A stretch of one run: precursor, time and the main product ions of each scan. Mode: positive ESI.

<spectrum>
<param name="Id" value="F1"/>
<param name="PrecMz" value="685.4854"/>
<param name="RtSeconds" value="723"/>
<mz>117.091 158.964 175.133 226.950 283.264 297.278 311.294 312.296 331.210 380.246 389.247 409.267 409.766 438.793 447.291 467.310 496.326 496.831 506.338 525.353 563.380 621.412 679.451 682.127 682.464 682.633 682.793 683.633</mz>
<intensity>2719 1980 2361 2851 4777 7875 9999 3918 1687 3232 1838 2568 2394 2285 3286 2556 1709 1828 1893 1871 1817 2556 3112 3938 2817 5439 1730 3156</intensity>
</spectrum>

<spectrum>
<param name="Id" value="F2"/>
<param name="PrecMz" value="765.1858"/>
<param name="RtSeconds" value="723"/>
<mz>107.969 117.089 157.105 157.122 158.964 175.132 186.126 226.954 373.237 380.245 380.746 381.231 410.259 438.789 439.281 460.311 467.313 467.814 468.811 496.328 496.827 505.327 533.862 540.364 591.401 681.436 763.535 765.187</mz>
<intensity>262 494 262 294 474 491 338 880 262 365 332 324 265 365 562 312 524 374 262 474 406 300 391 382 306 312 294 9999</intensity>
</spectrum>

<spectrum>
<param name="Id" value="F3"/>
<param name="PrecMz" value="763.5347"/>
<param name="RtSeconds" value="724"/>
<mz>87.044 117.089 157.121 158.094 158.964 184.071 215.144 226.953 233.173 380.247 389.254 419.258 438.288 447.295 467.309 468.305 496.335 497.320 505.342 526.350 584.885 621.411 679.465 681.458 737.499 739.483 760.181 760.515</mz>
<intensity>5126 4416 6205 5292 7626 3957 6083 9999 6293 4126 5873 3625 5873 6708 4665 5126 6625 5458 3708 4751 4416 5873 4624 3625 9457 3874 3625 4126</intensity>
</spectrum>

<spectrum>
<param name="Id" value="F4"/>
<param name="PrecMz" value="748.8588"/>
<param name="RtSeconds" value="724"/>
<mz>117.090 158.967 175.130 226.952 371.245 389.259 405.246 453.295 482.813 496.325 504.322 563.385 641.941 679.452 702.491 745.502 745.832 746.162</mz>
<intensity>4929 3227 2873 6415 2800 3510 2766 2800 2766 2907 3015 2837 2907 3972 3120 6098 9999 6415</intensity>
</spectrum>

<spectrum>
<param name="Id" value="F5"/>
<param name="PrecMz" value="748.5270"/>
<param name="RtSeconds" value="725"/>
<mz>108.082 117.090 158.964 175.135 226.950 243.940 388.244 389.248 417.768 438.291 447.289 467.305 475.798 477.308 489.328 496.836 511.337 637.414 701.472 709.478 745.163 745.506 745.841</mz>
<intensity>4665 6786 7997 7577 9999 7577 8910 5820 4787 4909 8422 6122 5029 5092 4726 7636 5029 6908 7211 5209 6122 8910 6181</intensity>
</spectrum>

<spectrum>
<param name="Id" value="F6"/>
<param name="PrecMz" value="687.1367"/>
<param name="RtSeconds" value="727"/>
<mz>117.091 175.134 186.126 226.952 233.173 311.298 312.296 313.197 389.252 409.270 409.771 438.288 438.789 447.293 467.308 467.814 496.330 496.826 505.334 525.356 525.855 554.370 563.383 621.415 679.461 683.628 685.459 687.137</mz>
<intensity>430 428 272 226 229 289 286 358 615 638 442 602 308 490 493 308 341 278 532 329 237 251 431 465 625 352 528 9999</intensity>
</spectrum>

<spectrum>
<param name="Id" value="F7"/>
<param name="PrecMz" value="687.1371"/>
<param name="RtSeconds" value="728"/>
<mz>117.090 157.105 158.964 175.133 186.126 226.953 313.204 331.216 380.247 389.254 409.269 409.766 438.286 438.790 447.292 467.311 467.806 496.334 496.835 505.336 525.357 554.374 563.378 621.417 679.454 680.460 685.455 687.138</mz>
<intensity>334 370 267 388 248 382 261 241 285 552 594 338 446 272 459 566 404 533 341 536 339 236 514 493 389 246 434 9999</intensity>
</spectrum>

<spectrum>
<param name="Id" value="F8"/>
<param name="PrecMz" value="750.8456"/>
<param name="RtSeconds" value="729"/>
<mz>99.080 115.076 117.091 157.124 175.134 215.143 226.953 233.175 347.205 380.246 389.250 431.259 438.288 446.286 463.288 475.305 496.325 504.328 525.344 525.846 533.357 533.859 563.374 621.415 679.453 709.488 748.478 750.847</mz>
<intensity>529 484 639 584 424 456 1077 534 424 497 566 411 652 639 429 570 593 794 392 420 433 456 744 593 502 392 511 9999</intensity>
</spectrum>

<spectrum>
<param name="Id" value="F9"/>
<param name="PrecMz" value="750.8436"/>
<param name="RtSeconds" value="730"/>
<mz>87.043 99.080 115.079 117.089 157.119 175.134 191.129 216.925 226.952 243.944 351.229 359.228 389.255 405.246 409.271 417.262 424.785 431.286 446.290 447.293 463.288 475.305 505.333 563.371 621.417 687.467 695.453 750.847</mz>
<intensity>449 764 454 794 519 749 694 489 1693 584 624 554 749 1043 559 464 489 484 774 554 489 839 734 529 524 484 549 9999</intensity>
</spectrum>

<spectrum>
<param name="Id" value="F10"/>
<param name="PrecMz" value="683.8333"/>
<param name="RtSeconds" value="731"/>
<mz>117.090 157.102 157.124 175.133 186.125 226.950 233.176 283.264 297.281 311.295 312.295 313.202 351.226 380.246 380.747 389.251 409.265 438.288 438.796 447.293 467.310 496.337 496.832 505.337 525.354 563.375 621.426 679.460</mz>
<intensity>2805 1327 1833 2448 1867 2230 1888 4199 5234 9999 1388 1518 1409 1949 1505 2968 4111 3542 1374 3352 2359 1532 1758 2729 1614 2715 1532 2885</intensity>
</spectrum>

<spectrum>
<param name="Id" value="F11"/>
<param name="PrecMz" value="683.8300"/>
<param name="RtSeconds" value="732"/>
<mz>99.080 117.090 175.134 186.124 226.950 233.174 283.265 297.280 298.284 311.295 312.296 342.218 380.246 389.252 409.271 438.289 438.786 447.292 467.313 496.323 505.338 525.343 525.848 554.371 563.376 621.419 679.458 680.465</mz>
<intensity>1402 2019 2434 1775 2512 2097 5034 6269 1274 9999 3457 1152 2597 3293 3657 3242 1589 3593 2820 2556 3200 1367 1282 1617 3227 2597 3401 1417</intensity>
</spectrum>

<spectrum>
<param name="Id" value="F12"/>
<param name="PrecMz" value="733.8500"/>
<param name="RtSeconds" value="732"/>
<mz>90.976 117.092 157.125 158.965 175.133 226.952 366.226 389.249 424.780 453.301 482.315 496.336 535.344 540.354 687.145 730.815 731.500</mz>
<intensity>1243 2035 1134 2868 2049 9999 1666 1584 1161 1147 1147 1243 1352 1134 1981 1120 2076</intensity>
</spectrum>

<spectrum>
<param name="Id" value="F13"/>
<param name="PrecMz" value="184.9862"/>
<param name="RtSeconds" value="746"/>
<mz>57.936 72.938 84.961 90.949 97.970 98.967 100.944 101.950 113.963 114.965 115.980 116.972 117.979 118.942 118.966 119.971 126.966 127.975 128.939 128.964 131.975 136.954 137.963 141.959 154.958 155.983</mz>
<intensity>556 586 984 487 5322 413 630 1127 3703 743 862 9999 2649 2447 2167 729 2181 478 517 1039 2910 1811 458 1039 468 468</intensity>
</spectrum>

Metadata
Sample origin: Rattus norvegicus
MS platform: impact
Run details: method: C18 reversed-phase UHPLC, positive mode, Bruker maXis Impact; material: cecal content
